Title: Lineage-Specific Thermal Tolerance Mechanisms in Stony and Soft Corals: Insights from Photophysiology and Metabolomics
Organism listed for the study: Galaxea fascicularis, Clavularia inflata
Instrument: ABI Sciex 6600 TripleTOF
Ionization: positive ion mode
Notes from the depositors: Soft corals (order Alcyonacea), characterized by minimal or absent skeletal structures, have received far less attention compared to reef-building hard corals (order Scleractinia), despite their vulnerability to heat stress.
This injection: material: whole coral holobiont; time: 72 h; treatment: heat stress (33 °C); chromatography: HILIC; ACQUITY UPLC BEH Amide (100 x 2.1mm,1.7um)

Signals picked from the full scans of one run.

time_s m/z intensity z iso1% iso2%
129 162.066 9.9e5 - - -
129 191.154 9.5e5 - - -
130 206.154 1.7e6 - - -
130 182.190 1.4e6 - - -
130 990.579 1.0e6 - - -
131 718.597 6.3e6 - - -
131 939.548 6.0e6 1 85 34
131 830.587 5.1e6 1 44 -
131 827.596 3.7e6 - - -
131 809.621 2.9e6 - - -
131 751.572 2.0e6 - - -
131 202.109 1.1e6 - - -
131 977.524 9.4e5 - - -
131 122.081 8.5e5 - - -
131 693.586 8.1e6 - - -
131 304.300 4.1e6 - - -
131 806.593 3.9e6 1 52 -
131 743.602 1.1e6 - - -
131 812.577 9.5e5 - - -
131 203.179 8.5e5 - - -
132 716.583 1.1e7 - - -
132 955.543 1.1e7 1 70 44
132 831.556 4.4e6 - - -
132 155.082 3.2e6 - - -
132 486.358 2.8e6 - - -
132 312.362 2.3e6 - - -
132 225.168 1.8e6 - - -
132 198.124 1.5e6 - - -
132 152.082 1.1e6 - - -
132 953.522 1.1e6 - - -
132 825.606 1.0e6 - - -
133 174.022 5.0e6 - - -
133 750.569 3.6e6 - - -
133 584.562 2.3e6 - - -
133 74.287 2.0e6 - - -
133 745.620 1.6e6 - - -
133 698.621 1.6e6 - - -
133 429.420 1.5e6 - - -
133 979.538 1.4e6 - - -
133 764.546 1.3e6 - - -
133 735.632 1.3e6 - - -
133 255.090 9.9e5 - - -
133 176.058 9.6e5 - - -
133 824.653 9.5e5 - - -
133 798.563 8.3e5 - - -
133 784.612 1.1e7 1 40 24
133 754.600 2.6e6 1 57 -
133 460.342 2.3e6 - - -
133 742.599 2.2e6 - - -
133 722.536 1.6e6 1 48 -
133 740.584 1.5e6 1 63 -
133 830.620 1.5e6 - - -
133 75.397 9.7e5 - - -
134 679.570 1.1e7 - - -
134 665.555 8.2e6 - - -
134 690.566 8.0e6 1 53 -
134 760.607 7.7e6 1 48 -
134 695.601 7.6e6 - - -
134 714.567 6.4e6 - - -
134 717.586 5.6e6 - - -
134 748.551 1.4e6 - - -
134 788.638 1.0e6 - - -
134 725.555 9.8e5 - - -
134 607.436 9.1e5 - - -
134 951.585 8.9e5 - - -
134 180.113 8.5e5 - - -
135 758.592 1.2e7 1 40 -
135 756.576 8.8e6 1 54 -
135 129.066 1.3e6 - - -
135 738.569 1.2e6 - - -
135 787.590 1.2e6 - - -
135 790.617 9.8e5 - - -
135 97.040 9.8e5 - - -
135 954.681 4.8e6 1 65 -
135 226.107 4.0e6 - - -
135 1088.597 1.7e6 1 77 -
135 252.269 1.5e6 - - -
135 213.087 1.4e6 - - -
135 560.307 1.3e6 - - -
135 671.592 1.3e6 - - -
135 75.621 1.1e6 - - -
135 992.593 1.1e6 - - -
135 712.637 9.4e5 - - -
136 681.585 1.1e7 - - -
136 676.551 9.9e6 - - -
136 732.576 8.4e6 1 48 -
136 256.300 4.6e6 - - -
136 607.183 4.3e6 1 61 35
136 764.640 2.0e6 - - -
136 140.082 1.5e6 - - -
136 744.577 1.1e6 - - -
136 730.561 7.6e6 1 45 -
136 684.606 5.4e6 - - -
136 734.592 5.0e6 - - -
136 662.535 4.9e6 1 47 -
136 759.559 3.6e6 1 49 -
136 200.053 3.2e6 - - -
136 710.535 2.8e6 1 68 -
136 74.287 2.7e6 - - -
136 71.172 2.1e6 - - -
